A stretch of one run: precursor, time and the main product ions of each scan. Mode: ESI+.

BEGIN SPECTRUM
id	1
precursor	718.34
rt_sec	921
m/z INTENSITY
530.86 110
536.33 106
561.17 104
567.27 120
597.39 150
621.26 115
625.34 98
639.36 98
643.07 128
657.25 160
668.03 135
673.44 95
679.36 108
680.15 121
681.15 625
682.12 481
682.74 122
685.29 152
686.32 172
687.35 471
699.21 999
700.34 770
END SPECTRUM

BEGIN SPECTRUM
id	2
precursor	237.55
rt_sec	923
m/z INTENSITY
120.39 151
139.11 148
149.18 196
150.74 161
159.12 167
161.13 246
163.00 480
167.10 286
181.23 256
190.44 265
194.87 918
196.32 756
201.21 420
207.66 575
208.54 488
209.39 566
210.17 292
219.22 741
220.21 240
222.08 999
231.29 190
237.61 459
END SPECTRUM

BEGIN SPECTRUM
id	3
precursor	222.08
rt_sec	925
m/z INTENSITY
80.82 70
94.91 249
99.70 99
106.85 137
108.87 568
120.94 325
122.95 371
135.03 400
137.91 90
149.02 733
156.37 114
162.08 249
166.03 194
177.27 109
177.96 71
180.05 142
186.13 106
189.92 168
194.17 74
204.06 618
205.05 999
207.06 480
END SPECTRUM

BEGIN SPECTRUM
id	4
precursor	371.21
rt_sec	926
m/z INTENSITY
176.16 52
208.92 34
219.18 85
220.99 55
224.25 45
233.19 57
234.93 36
248.90 45
252.55 41
259.03 88
270.77 215
274.69 48
311.27 168
333.18 937
335.21 999
339.17 97
344.06 70
352.41 87
353.12 302
356.82 54
361.70 917
362.72 140
END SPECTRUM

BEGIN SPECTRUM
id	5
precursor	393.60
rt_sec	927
m/z INTENSITY
137.87 63
169.96 234
171.00 34
187.93 308
189.12 34
199.00 32
205.00 221
206.16 58
226.80 74
245.06 122
357.16 999
358.11 188
361.34 319
375.23 41
376.46 48
377.19 316
377.80 144
383.95 46
384.69 52
END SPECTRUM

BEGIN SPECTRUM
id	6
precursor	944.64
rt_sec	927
m/z INTENSITY
390.82 183
407.95 215
415.89 164
476.70 203
491.13 144
492.33 216
525.24 149
629.32 147
651.26 181
784.14 236
798.68 255
813.19 263
843.14 174
852.29 149
864.37 196
885.37 417
886.40 210
907.78 149
911.94 159
926.02 999
926.68 432
927.82 163
END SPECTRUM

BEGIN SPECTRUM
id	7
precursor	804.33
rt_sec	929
m/z INTENSITY
367.62 77
368.36 80
369.33 76
392.17 122
568.81 74
577.07 757
578.12 109
599.15 99
643.25 61
671.17 66
687.30 150
689.28 51
725.19 66
731.25 56
743.17 47
744.25 94
745.59 50
766.98 114
771.23 999
772.35 369
785.32 244
786.39 110
END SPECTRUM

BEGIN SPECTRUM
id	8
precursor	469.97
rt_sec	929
m/z INTENSITY
205.03 55
214.98 256
259.09 999
259.86 57
314.16 52
324.24 103
349.11 56
353.23 198
387.22 145
395.10 57
421.37 129
422.25 189
433.33 112
437.28 67
438.61 148
450.47 59
451.19 146
452.04 92
453.04 60
454.42 72
460.27 194
461.20 199
END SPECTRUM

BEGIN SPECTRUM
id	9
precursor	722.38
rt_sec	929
m/z INTENSITY
373.04 77
402.39 102
522.22 400
523.27 94
582.24 79
599.16 77
600.28 242
601.41 155
602.40 363
603.56 121
619.35 204
620.39 163
650.39 999
651.49 260
660.41 438
661.48 141
678.33 97
685.18 145
694.35 74
703.17 227
704.29 938
705.41 235
END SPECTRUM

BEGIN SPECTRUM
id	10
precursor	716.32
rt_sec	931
m/z INTENSITY
662.17 40
664.28 47
680.25 310
682.25 999
698.17 845
END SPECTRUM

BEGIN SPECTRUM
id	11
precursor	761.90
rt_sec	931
m/z INTENSITY
503.52 50
504.86 122
535.10 134
546.51 95
564.07 139
564.76 456
604.51 49
605.41 53
606.75 137
623.91 142
624.86 425
665.65 44
666.46 79
683.65 170
684.61 999
725.24 84
726.22 40
729.27 201
730.30 136
742.66 36
743.30 338
744.17 270
END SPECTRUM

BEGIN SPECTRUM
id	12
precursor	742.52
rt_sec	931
m/z INTENSITY
421.15 999
422.24 180
540.31 101
542.36 169
615.14 117
620.89 251
621.50 582
622.55 115
639.29 158
646.33 114
661.12 300
662.53 143
664.39 285
682.40 306
697.46 118
705.28 104
706.17 150
707.35 152
708.80 98
723.74 429
724.41 945
725.26 118
END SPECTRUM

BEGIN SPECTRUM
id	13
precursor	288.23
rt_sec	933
m/z INTENSITY
87.87 166
105.83 999
227.10 362
270.19 97
END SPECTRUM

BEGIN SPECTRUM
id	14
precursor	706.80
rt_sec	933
m/z INTENSITY
419.24 60
442.96 44
506.30 68
567.02 102
619.38 76
626.90 999
662.34 200
663.46 81
688.16 32
END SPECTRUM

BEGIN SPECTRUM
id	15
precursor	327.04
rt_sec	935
m/z INTENSITY
129.03 142
130.97 97
132.93 99
172.98 672
189.08 91
204.98 108
211.01 153
214.35 99
221.24 94
229.02 192
239.22 103
250.74 916
259.74 123
267.03 999
268.36 211
291.25 146
298.16 172
299.23 315
309.12 524
313.13 124
317.64 432
327.17 158
END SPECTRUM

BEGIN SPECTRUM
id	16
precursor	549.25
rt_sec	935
m/z INTENSITY
209.05 87
237.19 73
249.14 77
341.27 115
351.08 113
353.36 88
355.35 86
365.35 77
379.25 71
389.31 83
393.25 131
407.27 261
421.31 113
429.20 138
433.37 131
435.25 99
439.31 103
443.37 73
479.21 136
495.28 195
513.25 837
531.22 999
END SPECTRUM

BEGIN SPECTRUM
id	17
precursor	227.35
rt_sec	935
m/z INTENSITY
72.99 95
80.87 85
90.66 98
94.83 739
96.85 71
98.69 71
106.90 150
108.89 486
120.85 89
122.90 102
150.90 71
156.84 196
158.97 242
171.19 412
182.38 190
183.30 77
184.94 260
186.24 157
191.29 80
194.95 221
209.00 999
215.69 155
END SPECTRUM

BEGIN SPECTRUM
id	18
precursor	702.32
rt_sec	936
m/z INTENSITY
408.94 32
648.26 41
665.12 75
666.18 262
683.37 292
684.26 999
END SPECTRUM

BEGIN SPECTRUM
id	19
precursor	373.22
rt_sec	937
m/z INTENSITY
221.11 162
235.08 31
278.32 33
295.38 44
335.24 999
337.17 85
355.05 101
END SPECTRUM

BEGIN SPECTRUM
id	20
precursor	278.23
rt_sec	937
m/z INTENSITY
123.00 33
136.92 43
142.01 35
149.03 30
163.04 95
167.94 30
170.10 38
177.04 94
182.16 38
187.04 32
193.79 40
196.14 57
208.18 41
222.16 51
232.10 40
243.14 530
250.01 43
260.40 128
261.11 999
END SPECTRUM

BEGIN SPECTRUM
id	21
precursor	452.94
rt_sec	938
m/z INTENSITY
221.26 258
248.28 133
263.10 95
280.16 410
306.16 106
319.17 349
352.68 195
357.51 86
371.02 116
374.90 123
393.39 162
406.15 117
415.44 96
417.26 263
420.27 999
421.28 314
434.06 380
435.13 547
436.05 115
438.79 136
443.31 262
453.23 202
END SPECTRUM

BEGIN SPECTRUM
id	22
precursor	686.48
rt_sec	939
m/z INTENSITY
649.33 226
650.36 90
667.25 999
668.26 280
END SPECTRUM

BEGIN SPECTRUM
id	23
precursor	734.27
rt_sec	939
m/z INTENSITY
577.38 143
581.21 40
595.23 731
599.36 46
612.72 72
613.36 999
698.13 93
715.53 95
716.21 383
END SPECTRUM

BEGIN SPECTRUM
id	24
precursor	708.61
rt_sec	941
m/z INTENSITY
419.25 85
420.25 125
421.27 48
445.30 41
463.37 32
506.32 64
507.28 151
508.32 51
619.63 58
620.41 280
621.37 103
627.03 61
627.94 68
645.32 67
663.37 999
664.39 282
665.45 61
END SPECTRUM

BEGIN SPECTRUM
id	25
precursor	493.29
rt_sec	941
m/z INTENSITY
259.20 50
333.23 123
359.10 293
393.13 999
394.28 47
449.30 33
474.39 35
475.19 133
END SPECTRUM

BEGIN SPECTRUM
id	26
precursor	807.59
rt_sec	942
m/z INTENSITY
545.49 41
547.41 175
548.72 69
549.33 128
550.32 108
581.24 179
582.22 48
685.40 77
690.28 591
691.37 196
701.38 97
702.42 34
706.45 52
708.34 73
709.43 41
722.49 65
734.38 48
748.75 91
749.43 999
750.37 379
775.34 155
776.24 70
END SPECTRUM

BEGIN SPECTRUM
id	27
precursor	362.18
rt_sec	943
m/z INTENSITY
252.78 58
343.66 999
344.36 497
352.63 847
353.36 330
END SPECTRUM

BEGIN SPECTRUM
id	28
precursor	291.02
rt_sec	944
m/z INTENSITY
132.94 74
146.78 143
157.04 139
158.94 104
163.18 89
174.85 169
189.08 106
190.87 128
195.09 76
199.11 143
200.95 87
207.04 99
217.38 90
219.10 435
224.90 79
227.16 137
231.15 74
237.14 253
240.24 82
255.22 388
273.21 999
281.60 93
END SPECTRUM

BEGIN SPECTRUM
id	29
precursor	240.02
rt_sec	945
m/z INTENSITY
129.71 92
132.17 199
146.81 103
149.99 137
153.03 290
154.91 200
158.08 220
159.90 200
169.29 164
170.00 181
171.05 143
174.13 386
175.02 127
182.30 112
183.08 95
184.06 114
198.07 999
210.56 147
212.13 567
213.27 92
222.01 336
225.18 227
END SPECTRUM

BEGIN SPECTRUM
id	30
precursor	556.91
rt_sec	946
m/z INTENSITY
257.10 210
267.21 177
361.74 501
362.48 194
378.49 289
405.06 204
414.66 273
440.12 196
474.06 188
477.03 819
479.11 343
482.00 352
495.93 184
496.91 336
512.21 203
520.37 225
521.11 483
524.57 206
538.10 999
539.14 579
542.28 191
547.54 838
END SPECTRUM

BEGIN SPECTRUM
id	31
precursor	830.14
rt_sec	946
m/z INTENSITY
498.42 188
579.31 164
582.97 160
596.59 157
667.59 228
700.90 189
707.47 165
709.57 333
713.32 194
729.28 189
739.26 157
750.86 264
768.85 179
770.76 416
780.92 180
784.76 355
786.09 202
793.46 577
794.26 527
797.05 199
811.22 896
812.34 999
END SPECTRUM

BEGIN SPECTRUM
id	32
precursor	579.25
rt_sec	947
m/z INTENSITY
341.01 240
353.14 709
519.12 79
543.13 38
560.40 72
561.04 999
569.52 38
END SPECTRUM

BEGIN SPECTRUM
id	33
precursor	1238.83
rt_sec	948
m/z INTENSITY
554.02 236
574.49 337
601.46 638
706.69 751
707.58 718
708.70 220
784.26 870
794.45 311
806.51 245
901.26 363
922.14 273
1039.01 399
1090.90 303
1102.45 664
1110.25 710
1120.08 694
1175.33 200
1178.46 251
1179.15 860
1180.14 224
1203.47 244
1220.18 999
END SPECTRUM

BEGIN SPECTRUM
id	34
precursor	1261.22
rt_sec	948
m/z INTENSITY
478.16 244
524.55 216
576.59 262
630.27 225
668.11 192
721.81 309
761.97 169
868.40 235
887.14 187
934.35 152
935.29 329
945.14 526
976.43 201
982.51 211
998.00 228
1056.37 155
1070.29 221
1114.49 214
1156.36 428
1199.55 197
1230.89 640
1242.24 999
END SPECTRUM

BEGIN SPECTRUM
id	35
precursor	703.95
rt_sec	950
m/z INTENSITY
343.77 107
352.59 59
361.88 318
419.09 37
463.02 299
464.03 57
478.24 188
479.20 33
504.24 36
522.06 708
523.11 182
524.21 53
603.53 45
648.28 265
649.28 116
660.32 68
666.26 495
667.25 321
668.36 34
684.27 999
685.29 830
686.30 69
END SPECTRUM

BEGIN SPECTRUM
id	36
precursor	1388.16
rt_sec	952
m/z INTENSITY
476.21 43
522.03 46
630.08 40
648.41 49
684.18 51
703.31 977
703.96 529
722.23 37
1044.55 999
1045.23 547
END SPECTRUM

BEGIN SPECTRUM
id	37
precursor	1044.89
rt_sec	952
m/z INTENSITY
344.32 525
445.99 183
482.66 443
522.24 175
575.55 531
601.66 192
632.92 201
638.74 222
640.31 287
702.33 353
703.24 999
719.47 314
721.77 166
805.54 719
839.82 227
883.34 222
918.67 338
981.19 289
994.31 348
1008.26 239
1025.58 836
1026.82 322
END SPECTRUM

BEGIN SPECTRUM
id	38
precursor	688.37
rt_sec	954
m/z INTENSITY
651.32 238
652.28 58
669.30 999
670.27 160
END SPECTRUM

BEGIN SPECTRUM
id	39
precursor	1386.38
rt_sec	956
m/z INTENSITY
571.88 146
598.00 226
701.36 999
786.00 54
787.26 46
807.15 158
1055.91 120
1138.79 76
1192.50 78
1240.07 370
1255.11 223
1270.37 312
1321.46 35
1325.63 264
1350.16 210
1355.22 753
1366.34 224
1367.13 80
1367.73 92
END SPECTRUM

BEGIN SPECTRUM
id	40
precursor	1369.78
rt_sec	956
m/z INTENSITY
420.65 148
522.48 238
524.27 143
683.03 247
684.30 249
706.51 999
707.19 37
876.60 148
905.22 200
933.12 253
948.53 282
1018.68 422
1022.83 419
1089.00 43
1103.17 215
1177.15 228
1311.23 263
1334.08 177
END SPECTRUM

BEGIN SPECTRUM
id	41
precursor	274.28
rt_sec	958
m/z INTENSITY
73.69 77
82.69 349
84.69 999
96.93 162
98.87 134
108.81 179
119.04 192
133.01 60
140.96 76
161.08 54
180.13 150
188.06 569
194.69 199
200.13 233
200.92 226
204.19 170
217.93 112
219.22 90
230.33 79
238.99 341
256.04 66
274.27 91
END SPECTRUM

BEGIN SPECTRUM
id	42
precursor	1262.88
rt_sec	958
m/z INTENSITY
386.33 54
403.33 81
447.02 70
462.58 52
504.22 70
506.28 652
507.31 54
578.91 102
621.32 91
627.57 63
633.33 90
706.20 999
707.38 476
740.04 84
811.49 68
915.35 53
977.91 46
1052.43 113
1062.12 97
1124.38 51
1243.45 96
1244.55 189
END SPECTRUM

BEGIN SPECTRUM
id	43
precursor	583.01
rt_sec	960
m/z INTENSITY
341.84 78
343.28 99
351.19 68
353.20 189
354.14 480
355.98 150
356.87 262
361.61 64
439.87 117
464.92 70
482.27 73
502.90 116
509.00 111
511.28 112
512.57 171
521.44 130
523.41 95
537.49 151
545.82 60
564.04 999
564.69 69
565.35 204
END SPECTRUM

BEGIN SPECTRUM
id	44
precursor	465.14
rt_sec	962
m/z INTENSITY
142.91 43
191.00 35
238.97 102
311.24 32
327.00 35
331.35 101
333.03 34
338.00 30
349.14 42
358.75 70
385.25 999
419.41 75
432.69 75
434.35 85
436.72 44
447.03 75
447.65 49
455.94 119
END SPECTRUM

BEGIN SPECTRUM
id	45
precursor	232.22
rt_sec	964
m/z INTENSITY
66.68 34
68.85 71
70.91 33
78.84 67
80.74 797
82.86 122
92.90 54
94.84 999
96.93 145
108.95 775
116.79 36
123.00 465
136.97 84
179.05 31
196.17 109
END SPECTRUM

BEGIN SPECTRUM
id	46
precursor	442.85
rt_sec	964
m/z INTENSITY
142.79 278
211.09 143
225.53 234
282.48 185
327.63 223
336.84 234
339.26 269
350.94 159
354.98 262
357.18 250
359.38 142
360.03 295
360.97 157
371.40 216
383.24 251
399.36 999
400.39 665
407.13 182
409.89 136
424.26 985
425.24 901
433.41 221
END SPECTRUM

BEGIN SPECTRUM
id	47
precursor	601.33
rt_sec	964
m/z INTENSITY
198.93 95
240.98 42
270.96 999
271.98 86
288.96 49
344.97 404
583.25 157
584.12 32
END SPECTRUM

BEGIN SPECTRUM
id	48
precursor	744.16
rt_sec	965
m/z INTENSITY
391.18 114
483.03 210
488.06 127
502.11 113
508.33 222
520.39 106
561.05 131
576.46 129
597.84 125
619.19 109
643.25 108
663.25 173
682.25 166
685.14 153
700.25 486
706.86 439
708.40 133
711.31 999
712.41 381
725.25 753
726.27 877
735.28 118
END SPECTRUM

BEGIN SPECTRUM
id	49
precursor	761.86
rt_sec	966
m/z INTENSITY
380.98 38
462.93 107
486.86 92
504.90 102
522.55 41
546.88 137
564.05 79
564.67 286
606.67 112
622.59 58
623.83 258
624.70 999
666.71 64
683.63 248
684.49 747
743.30 50
744.27 43
END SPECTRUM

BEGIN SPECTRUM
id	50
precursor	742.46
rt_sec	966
m/z INTENSITY
421.19 452
451.98 132
506.19 216
527.04 201
539.99 93
579.10 132
583.24 196
595.28 158
621.29 156
622.41 92
624.70 186
666.41 187
681.43 245
683.26 150
684.64 239
688.39 99
705.58 687
709.78 351
710.43 925
723.06 813
723.66 229
724.34 999
END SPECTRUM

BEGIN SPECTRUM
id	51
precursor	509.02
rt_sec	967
m/z INTENSITY
159.25 31
194.89 136
255.13 32
283.01 798
321.41 33
346.63 35
362.13 34
374.43 71
376.26 52
381.21 37
390.99 46
393.10 73
408.31 32
409.16 74
429.25 999
448.45 38
471.18 63
473.09 70
476.66 63
481.27 36
490.10 213
491.17 376
END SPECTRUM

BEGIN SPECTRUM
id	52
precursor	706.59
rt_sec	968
m/z INTENSITY
419.25 146
420.16 42
444.30 41
506.31 257
507.38 61
567.15 47
578.98 58
619.34 265
620.42 87
626.95 291
644.40 46
662.34 999
663.40 333
688.53 35
END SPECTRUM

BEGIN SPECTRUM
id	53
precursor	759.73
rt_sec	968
m/z INTENSITY
339.00 49
378.95 34
460.83 63
482.71 44
484.85 85
502.92 136
520.92 38
544.81 98
562.19 87
562.81 272
604.86 120
622.73 999
664.81 37
681.78 62
682.56 644
742.17 30
END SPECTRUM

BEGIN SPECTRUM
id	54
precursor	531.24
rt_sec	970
m/z INTENSITY
238.92 55
265.05 32
363.23 30
411.30 999
412.27 295
427.33 45
443.30 57
451.31 778
452.30 203
END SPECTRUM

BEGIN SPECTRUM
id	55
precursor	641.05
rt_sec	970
m/z INTENSITY
469.05 60
497.01 999
515.10 368
595.24 51
604.25 110
605.27 52
613.21 43
622.25 485
623.11 501
END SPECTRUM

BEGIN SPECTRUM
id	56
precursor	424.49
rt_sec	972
m/z INTENSITY
189.21 107
202.25 104
205.10 97
214.25 118
232.18 111
254.10 97
267.33 134
324.41 91
326.32 81
328.38 84
364.30 102
379.17 288
380.40 94
387.13 201
389.08 365
392.13 126
395.29 121
396.81 134
406.44 558
407.10 999
410.15 80
424.11 298
END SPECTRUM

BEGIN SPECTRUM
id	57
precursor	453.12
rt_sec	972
m/z INTENSITY
193.10 50
221.10 999
226.76 44
255.29 79
277.33 34
280.22 64
298.82 52
305.13 34
307.08 41
312.26 32
318.91 352
339.67 63
352.91 58
361.58 35
371.29 92
407.17 90
420.30 369
421.24 98
434.55 123
435.19 297
436.15 51
453.02 97
END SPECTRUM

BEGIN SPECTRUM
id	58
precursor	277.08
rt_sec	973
m/z INTENSITY
94.86 124
106.95 122
120.95 349
135.05 464
147.04 144
148.93 571
161.08 303
163.05 569
174.97 386
177.02 195
181.07 156
185.07 110
188.99 171
193.07 191
195.05 219
206.97 467
217.18 245
221.05 635
231.04 220
235.14 259
241.11 686
259.07 999
END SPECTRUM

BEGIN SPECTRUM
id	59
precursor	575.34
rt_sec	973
m/z INTENSITY
265.15 55
455.33 999
456.34 274
471.33 41
495.30 542
496.35 155
END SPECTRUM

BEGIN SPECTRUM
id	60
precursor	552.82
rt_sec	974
m/z INTENSITY
171.09 59
255.32 60
299.34 62
327.02 76
397.19 102
411.38 65
415.24 71
419.24 101
421.19 63
433.33 126
441.20 78
447.34 62
473.37 999
483.33 71
489.50 98
499.33 73
507.37 60
517.26 639
520.22 74
525.25 65
534.03 245
535.23 981
END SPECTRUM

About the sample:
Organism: Hyalidium penicilliforme
Acquired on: LTQ Advantage Max spectrometer
Study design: Cyanobacterial strains identified as Hyalidium penicilliforme were profiled by mass spectrometry, apparently for molecular networking.
Method: LTQ Advantage Max
Study: Cyanobacteria, Hyalidium penicilliforme
